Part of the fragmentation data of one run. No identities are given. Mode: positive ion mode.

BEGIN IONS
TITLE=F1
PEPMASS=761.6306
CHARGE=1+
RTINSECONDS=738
60.0817 3
86.0972 16
125.0002 8
184.0737 100
185.0773 4
703.5761 10
704.5779 3
END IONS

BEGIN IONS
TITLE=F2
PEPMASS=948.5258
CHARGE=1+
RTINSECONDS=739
86.0972 19
125.0002 10
184.0737 100
185.0775 5
948.5300 8
END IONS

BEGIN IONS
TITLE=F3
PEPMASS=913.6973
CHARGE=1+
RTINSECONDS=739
86.0972 19
91.9296 3
125.0002 10
132.9052 3
184.0738 100
185.0771 5
782.5720 15
783.5729 5
854.5814 2
855.5922 3
END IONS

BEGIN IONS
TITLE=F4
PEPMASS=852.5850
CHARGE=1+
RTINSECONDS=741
60.0817 3
86.0972 16
125.0002 9
184.0737 100
185.0774 3
852.5883 11
END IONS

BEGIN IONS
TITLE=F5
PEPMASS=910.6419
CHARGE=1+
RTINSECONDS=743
86.0971 17
125.0001 9
184.0737 100
185.0773 4
852.5889 19
853.5914 7
END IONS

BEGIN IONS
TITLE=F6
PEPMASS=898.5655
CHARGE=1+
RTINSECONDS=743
86.0971 40
125.0002 9
146.9820 32
184.0737 100
185.0772 5
647.5023 10
679.5272 20
680.5264 7
715.5974 6
782.5660 5
830.5662 20
831.5690 8
839.4861 7
898.5615 18
END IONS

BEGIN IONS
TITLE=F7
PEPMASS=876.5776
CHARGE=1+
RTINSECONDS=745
86.0971 19
125.0001 10
184.0736 100
185.0774 3
876.5840 10
END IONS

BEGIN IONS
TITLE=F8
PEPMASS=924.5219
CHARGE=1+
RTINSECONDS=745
86.0971 19
125.0001 11
184.0736 100
185.0772 6
924.5240 14
END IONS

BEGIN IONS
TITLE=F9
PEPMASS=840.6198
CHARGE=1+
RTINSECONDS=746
60.0817 3
86.0972 15
125.0002 9
184.0738 100
185.0773 3
782.5707 14
783.5730 4
END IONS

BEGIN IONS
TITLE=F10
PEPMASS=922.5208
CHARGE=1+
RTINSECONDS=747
86.0972 19
125.0002 12
184.0737 100
185.0771 3
922.5263 14
END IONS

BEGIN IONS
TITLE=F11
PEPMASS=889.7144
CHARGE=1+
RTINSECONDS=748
67.0549 2
81.0707 3
86.0971 18
95.0860 2
125.0001 10
184.0737 100
185.0769 4
629.5511 10
630.5573 4
758.5699 18
759.5751 5
END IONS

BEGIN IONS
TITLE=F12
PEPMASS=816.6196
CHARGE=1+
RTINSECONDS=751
60.0816 2
86.0971 14
125.0002 8
184.0737 100
185.0772 3
758.5698 15
759.5727 4
END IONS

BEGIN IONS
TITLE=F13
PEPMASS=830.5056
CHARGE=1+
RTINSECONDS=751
60.0817 3
86.0971 26
125.0002 10
146.9820 11
184.0737 100
185.0773 4
647.5022 4
771.4942 3
END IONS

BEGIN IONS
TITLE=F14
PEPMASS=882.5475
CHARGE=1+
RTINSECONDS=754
86.0972 21
125.0002 12
184.0737 100
185.0773 7
882.5370 5
END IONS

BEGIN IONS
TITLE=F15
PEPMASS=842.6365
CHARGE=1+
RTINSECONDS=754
60.0817 3
86.0972 18
125.0002 9
184.0737 100
185.0774 3
784.5866 13
785.5899 5
END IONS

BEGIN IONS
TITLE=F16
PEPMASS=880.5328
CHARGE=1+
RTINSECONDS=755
86.0972 19
125.0002 11
184.0737 100
185.0773 6
END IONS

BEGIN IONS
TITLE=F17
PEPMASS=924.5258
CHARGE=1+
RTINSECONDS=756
86.0971 20
125.0001 11
184.0736 100
185.0774 6
924.5242 14
END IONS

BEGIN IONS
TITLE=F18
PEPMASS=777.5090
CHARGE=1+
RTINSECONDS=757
60.0816 4
67.0550 4
81.0705 5
86.0971 21
95.0862 4
104.1076 4
116.1439 4
125.0002 10
146.9821 8
184.0737 100
185.0773 13
558.4865 7
637.5198 14
741.5522 5
END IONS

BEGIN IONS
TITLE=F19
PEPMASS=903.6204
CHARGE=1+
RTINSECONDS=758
71.0736 2
86.0972 21
104.1075 2
125.0003 11
146.9816 4
184.0737 100
185.0767 4
END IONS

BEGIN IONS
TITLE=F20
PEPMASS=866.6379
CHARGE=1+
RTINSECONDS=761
60.0817 3
86.0972 16
125.0002 9
184.0737 100
185.0774 4
605.5524 3
606.5532 3
808.5851 18
809.5889 6
END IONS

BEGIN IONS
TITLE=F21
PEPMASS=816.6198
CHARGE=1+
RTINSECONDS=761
60.0817 3
86.0972 15
125.0003 8
184.0737 100
185.0773 3
361.2746 3
758.5704 17
759.5743 5
END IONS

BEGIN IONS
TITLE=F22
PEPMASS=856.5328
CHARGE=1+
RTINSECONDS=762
60.0817 4
86.0971 18
125.0002 10
146.9817 2
184.0736 100
185.0771 5
856.5372 6
END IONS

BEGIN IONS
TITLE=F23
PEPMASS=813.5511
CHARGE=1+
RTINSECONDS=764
60.0817 4
86.0971 20
87.1004 2
104.1076 4
125.0002 11
184.0737 100
185.0773 14
186.0781 6
813.5541 4
END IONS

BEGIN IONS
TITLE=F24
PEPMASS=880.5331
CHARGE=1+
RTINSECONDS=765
86.0972 19
125.0001 10
146.9820 4
184.0737 100
185.0774 5
END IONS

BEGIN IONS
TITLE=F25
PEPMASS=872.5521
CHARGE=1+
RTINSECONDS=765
71.0736 6
86.0972 57
91.9278 3
91.9336 4
95.0857 2
125.0002 15
146.9814 9
162.9557 16
184.0737 100
185.0776 8
198.0897 5
654.5791 19
813.4764 19
872.5547 40
END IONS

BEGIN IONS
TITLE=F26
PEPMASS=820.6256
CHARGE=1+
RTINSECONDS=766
60.0817 4
86.0971 19
125.0002 10
146.9821 2
184.0737 100
185.0772 5
820.6197 7
END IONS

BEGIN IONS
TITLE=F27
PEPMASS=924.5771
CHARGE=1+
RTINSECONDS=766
67.0550 5
71.0737 5
86.0971 44
91.9307 6
125.0003 10
146.9819 45
184.0737 100
185.0771 6
651.5395 6
673.5165 38
674.5197 14
797.5101 11
856.5839 76
857.5869 30
END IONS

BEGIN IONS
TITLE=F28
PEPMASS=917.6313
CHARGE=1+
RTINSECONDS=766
84.9120 4
86.0971 21
104.1075 3
125.0002 12
184.0737 100
185.0773 5
858.5389 3
859.5494 3
899.6052 3
917.6306 3
END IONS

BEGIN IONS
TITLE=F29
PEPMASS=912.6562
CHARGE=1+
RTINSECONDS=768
86.0971 17
125.0002 8
184.0737 100
185.0769 4
854.6042 18
855.6082 7
END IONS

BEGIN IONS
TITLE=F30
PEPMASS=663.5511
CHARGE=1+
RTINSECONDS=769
59.0611 4
91.9307 3
95.0853 1
136.0608 1
137.0460 6
163.8450 1
182.1952 1
184.0739 2
315.2442 1
327.0807 2
439.2039 2
495.2690 5
496.2726 2
663.5539 100
END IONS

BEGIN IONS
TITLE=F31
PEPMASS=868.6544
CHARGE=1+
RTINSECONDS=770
86.0972 18
125.0002 9
184.0737 100
185.0772 4
810.6019 12
811.6052 4
END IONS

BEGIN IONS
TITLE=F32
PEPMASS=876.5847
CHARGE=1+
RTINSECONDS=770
67.0547 3
71.0738 5
81.0704 3
86.0972 39
95.0862 4
125.0003 8
146.9820 29
184.0737 100
657.5433 30
658.5458 8
781.5398 2
817.5126 9
818.5126 2
876.5895 32
END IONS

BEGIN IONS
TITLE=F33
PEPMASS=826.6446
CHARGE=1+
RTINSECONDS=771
60.0816 3
86.0971 16
125.0002 8
184.0737 100
185.0775 3
768.5907 13
769.5933 3
END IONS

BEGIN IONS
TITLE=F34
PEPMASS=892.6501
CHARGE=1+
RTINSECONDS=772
86.0971 17
125.0002 8
184.0737 100
185.0777 3
834.6016 15
835.6031 7
END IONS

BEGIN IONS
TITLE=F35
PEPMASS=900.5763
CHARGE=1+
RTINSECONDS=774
71.0735 6
79.0549 2
81.0705 5
86.0971 41
125.0001 13
146.9820 35
184.0736 100
185.0771 5
341.3042 3
649.5168 21
650.5201 8
773.5086 6
832.5842 51
833.5865 15
END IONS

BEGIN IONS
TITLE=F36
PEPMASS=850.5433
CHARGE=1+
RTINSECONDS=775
81.0704 3
86.0971 41
91.9304 6
95.0861 5
125.0000 10
146.9820 51
184.0737 100
185.0770 7
198.0896 4
577.5193 9
599.5038 13
723.4961 5
782.5667 42
783.5727 11
END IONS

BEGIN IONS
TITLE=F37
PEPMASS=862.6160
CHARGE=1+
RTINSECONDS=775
60.0817 4
86.0972 19
104.1079 2
125.0002 10
184.0737 100
185.0774 5
END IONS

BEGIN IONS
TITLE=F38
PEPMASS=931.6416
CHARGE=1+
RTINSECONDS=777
86.0972 21
98.9847 2
104.1075 3
125.0002 11
184.0738 100
185.0775 4
913.6157 2
931.6374 5
END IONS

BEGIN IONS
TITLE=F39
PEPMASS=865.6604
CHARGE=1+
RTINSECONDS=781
60.0817 4
86.0972 17
125.0003 11
184.0737 100
185.0777 4
865.6574 4
END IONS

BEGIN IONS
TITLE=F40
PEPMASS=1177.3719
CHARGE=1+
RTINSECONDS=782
86.0972 27
91.9329 4
125.0002 13
146.9821 22
184.0738 100
185.0775 4
625.5173 7
749.5099 5
760.5856 6
782.5715 9
783.5698 5
786.6020 10
808.5845 18
809.5858 8
END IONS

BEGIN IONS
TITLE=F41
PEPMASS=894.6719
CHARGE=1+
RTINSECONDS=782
86.0973 19
125.0003 10
184.0738 100
185.0767 4
836.6160 12
837.6203 5
END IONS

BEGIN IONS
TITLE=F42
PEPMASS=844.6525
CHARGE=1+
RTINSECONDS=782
60.0817 3
86.0972 14
125.0003 8
184.0738 100
185.0773 2
786.6016 15
787.6033 4
END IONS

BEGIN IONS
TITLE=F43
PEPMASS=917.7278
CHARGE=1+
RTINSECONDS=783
86.0971 17
104.1074 2
125.0002 10
132.9050 3
184.0737 100
185.0775 3
627.5355 3
786.6024 17
787.6063 7
899.6105 2
END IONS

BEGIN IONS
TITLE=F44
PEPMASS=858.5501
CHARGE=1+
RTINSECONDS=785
60.0817 3
71.0738 2
86.0972 19
125.0001 10
146.9820 4
184.0737 100
185.0772 5
858.5615 8
END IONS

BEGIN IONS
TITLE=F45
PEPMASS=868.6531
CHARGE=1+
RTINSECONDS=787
86.0972 16
125.0002 8
184.0737 100
185.0774 3
810.6018 13
811.6053 5
END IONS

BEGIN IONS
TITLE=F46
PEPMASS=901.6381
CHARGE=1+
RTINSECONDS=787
71.0737 9
86.0972 47
124.9997 11
146.9818 27
184.0738 100
185.0774 4
682.6113 73
683.6182 24
718.5803 4
786.6029 15
832.5836 7
833.5823 8
834.6044 13
842.5880 22
END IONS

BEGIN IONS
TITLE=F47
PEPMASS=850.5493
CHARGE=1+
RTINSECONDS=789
60.0816 3
71.0735 2
86.0972 34
125.0003 12
146.9821 20
184.0738 100
185.0769 7
186.0586 4
198.0895 9
599.4979 5
782.5714 10
783.5701 2
END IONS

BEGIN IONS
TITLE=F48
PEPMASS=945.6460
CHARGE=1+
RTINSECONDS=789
71.0735 2
86.0972 21
91.9301 3
104.1075 2
125.0002 11
146.9819 8
184.0738 100
185.0766 3
626.5226 2
808.5812 6
809.5910 6
END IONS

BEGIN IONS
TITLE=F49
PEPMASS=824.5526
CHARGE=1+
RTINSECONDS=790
60.0817 5
86.0972 26
125.0002 12
162.9560 8
184.0737 100
185.0773 9
186.0795 3
236.1497 9
237.1535 3
501.3999 4
765.4850 4
765.6425 10
766.6462 5
824.5649 11
END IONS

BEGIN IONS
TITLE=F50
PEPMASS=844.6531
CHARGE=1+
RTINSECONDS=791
60.0817 3
86.0971 16
125.0002 8
184.0737 100
185.0774 3
786.6022 17
787.6050 4
END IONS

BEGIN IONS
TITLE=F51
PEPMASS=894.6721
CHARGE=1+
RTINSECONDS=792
86.0971 17
125.0002 8
184.0736 100
185.0774 4
836.6158 15
837.6193 6
END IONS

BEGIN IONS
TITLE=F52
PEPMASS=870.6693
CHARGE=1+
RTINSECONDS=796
86.0971 15
125.0002 9
184.0737 100
185.0774 3
812.6172 15
813.6199 5
END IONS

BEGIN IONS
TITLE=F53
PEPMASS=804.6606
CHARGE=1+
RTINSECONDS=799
60.0817 3
86.0972 15
125.0002 7
146.9822 2
184.0738 100
185.0775 5
746.6063 12
747.6088 4
END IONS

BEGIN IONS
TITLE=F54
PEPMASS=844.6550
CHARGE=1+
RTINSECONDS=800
60.0816 3
86.0971 16
125.0002 8
184.0737 100
185.0771 3
786.6019 16
787.6066 5
END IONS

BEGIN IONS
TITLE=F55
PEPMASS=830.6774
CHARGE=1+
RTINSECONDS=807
59.0613 2
60.0816 4
86.0972 17
125.0002 8
184.0737 100
185.0774 5
772.6228 10
773.6272 4
END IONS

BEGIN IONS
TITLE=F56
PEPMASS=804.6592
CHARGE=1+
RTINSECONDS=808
60.0817 3
86.0972 17
125.0003 7
146.9821 2
184.0738 100
185.0772 4
198.0892 5
746.6071 12
747.6084 4
END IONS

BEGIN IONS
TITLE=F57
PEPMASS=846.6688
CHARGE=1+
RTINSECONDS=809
60.0817 3
86.0972 15
125.0002 7
184.0737 100
185.0771 3
788.6174 14
789.6205 4
END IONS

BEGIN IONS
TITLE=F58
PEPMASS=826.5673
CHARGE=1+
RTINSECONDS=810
59.0613 2
60.0817 4
86.0972 29
104.1076 2
125.0002 10
162.9559 7
184.0737 100
185.0776 6
767.4991 4
826.5673 11
END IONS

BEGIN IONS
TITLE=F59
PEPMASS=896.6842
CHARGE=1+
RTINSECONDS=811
84.9118 3
86.0972 20
91.9309 3
125.0001 10
184.0737 100
185.0774 4
838.6330 14
839.6375 6
END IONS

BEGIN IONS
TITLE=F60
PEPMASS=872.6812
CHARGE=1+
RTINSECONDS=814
84.9120 2
86.0972 17
125.0002 9
184.0737 100
185.0775 4
814.6329 16
815.6364 5
END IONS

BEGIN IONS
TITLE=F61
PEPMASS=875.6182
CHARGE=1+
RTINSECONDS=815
71.0737 2
86.0971 24
125.0002 9
146.9820 9
184.0736 100
185.0774 9
186.0784 3
624.5696 13
625.5776 3
748.5604 3
807.6356 14
808.6420 4
816.6383 4
END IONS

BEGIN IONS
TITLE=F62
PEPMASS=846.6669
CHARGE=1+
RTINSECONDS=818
60.0817 3
86.0972 14
125.0003 7
184.0738 100
185.0775 3
788.6179 15
789.6204 5
END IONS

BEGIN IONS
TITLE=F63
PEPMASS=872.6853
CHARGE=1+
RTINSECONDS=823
81.0707 2
86.0972 17
125.0002 8
151.0760 2
184.0737 100
185.0774 4
814.6329 15
815.6372 6
END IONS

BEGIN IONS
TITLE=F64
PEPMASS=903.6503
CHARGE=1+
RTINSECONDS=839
71.0737 7
86.0972 52
104.1075 3
125.0003 12
146.9821 32
184.0738 100
185.0772 7
612.6060 3
652.6011 77
653.6050 28
776.5945 22
777.5944 7
835.6676 94
836.6703 39
END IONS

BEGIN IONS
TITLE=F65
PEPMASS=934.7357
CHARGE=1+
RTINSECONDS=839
86.0972 21
104.1077 4
125.0002 10
184.0738 100
185.0775 3
876.6859 15
877.6889 6
917.5845 8
END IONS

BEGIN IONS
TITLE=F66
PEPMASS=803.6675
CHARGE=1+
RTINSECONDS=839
59.0613 2
60.0817 4
86.0972 17
125.0003 9
184.0738 100
185.0774 10
186.0782 4
803.6641 5
END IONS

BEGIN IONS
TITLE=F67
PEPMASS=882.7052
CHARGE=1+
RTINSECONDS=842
86.0972 17
104.1075 3
125.0001 9
184.0738 100
185.0770 4
824.6511 11
825.6604 5
END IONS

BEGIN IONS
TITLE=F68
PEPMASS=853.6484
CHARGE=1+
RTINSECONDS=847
60.0816 3
86.0972 17
125.0002 10
184.0737 100
185.0774 4
367.3367 2
END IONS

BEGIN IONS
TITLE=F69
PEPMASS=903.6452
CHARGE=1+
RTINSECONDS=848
71.0738 4
86.0972 38
87.1005 2
104.1077 4
125.0002 12
146.9821 16
184.0737 100
185.0777 6
652.6010 38
653.6038 11
776.5952 11
835.6680 57
836.6705 17
END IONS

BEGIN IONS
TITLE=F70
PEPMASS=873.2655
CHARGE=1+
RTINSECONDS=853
84.9117 4
86.0971 16
88.1126 3
91.9333 4
104.1076 2
125.0000 9
159.1172 2
184.0737 100
185.0774 10
814.6958 7
815.6813 3
END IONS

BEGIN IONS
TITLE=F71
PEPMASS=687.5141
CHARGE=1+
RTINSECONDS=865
59.0612 2
73.0475 2
90.9773 17
91.0585 3
619.5284 100
620.5315 28
END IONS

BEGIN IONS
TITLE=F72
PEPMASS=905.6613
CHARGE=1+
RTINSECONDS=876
71.0736 4
86.0972 38
95.0862 4
125.0002 10
146.9822 20
184.0738 100
185.0776 7
293.2122 4
654.6167 47
655.6184 14
778.6097 16
779.6099 4
837.6830 63
838.6864 22
END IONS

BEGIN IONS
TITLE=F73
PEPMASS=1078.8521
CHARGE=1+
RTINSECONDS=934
84.9120 20
86.9094 12
88.1128 100
89.1157 3
132.9052 2
184.0738 10
END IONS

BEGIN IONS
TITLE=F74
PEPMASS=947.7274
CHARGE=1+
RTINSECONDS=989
67.0550 3
69.0707 2
71.0863 2
81.0706 5
83.0862 2
88.1127 100
89.1159 20
95.0861 5
109.1016 3
577.5198 3
579.5354 2
879.7421 10
880.7446 5
END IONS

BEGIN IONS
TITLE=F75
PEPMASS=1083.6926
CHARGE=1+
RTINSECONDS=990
90.9773 100
91.9305 8
158.9642 45
184.0995 2
226.9518 69
879.7374 8
880.7394 5
END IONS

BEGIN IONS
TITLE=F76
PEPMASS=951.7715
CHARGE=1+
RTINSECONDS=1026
88.1128 100
89.1161 20
91.9285 3
883.7728 12
884.7761 5
951.7782 34
END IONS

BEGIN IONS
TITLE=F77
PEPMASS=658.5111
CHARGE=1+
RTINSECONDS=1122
89.0604 100
91.9311 29
133.0863 39
219.0271 7
412.8430 7
433.0173 8
459.2791 43
468.3256 6
470.9138 7
552.7222 7
595.7101 8
658.5089 9
END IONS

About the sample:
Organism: Homo sapiens
MS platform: Q-Exactive
Preparation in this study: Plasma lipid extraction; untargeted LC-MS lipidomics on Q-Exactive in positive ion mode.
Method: positive mode LC-MS, Q-Exactive
Clinical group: normal control
Material: plasma
Data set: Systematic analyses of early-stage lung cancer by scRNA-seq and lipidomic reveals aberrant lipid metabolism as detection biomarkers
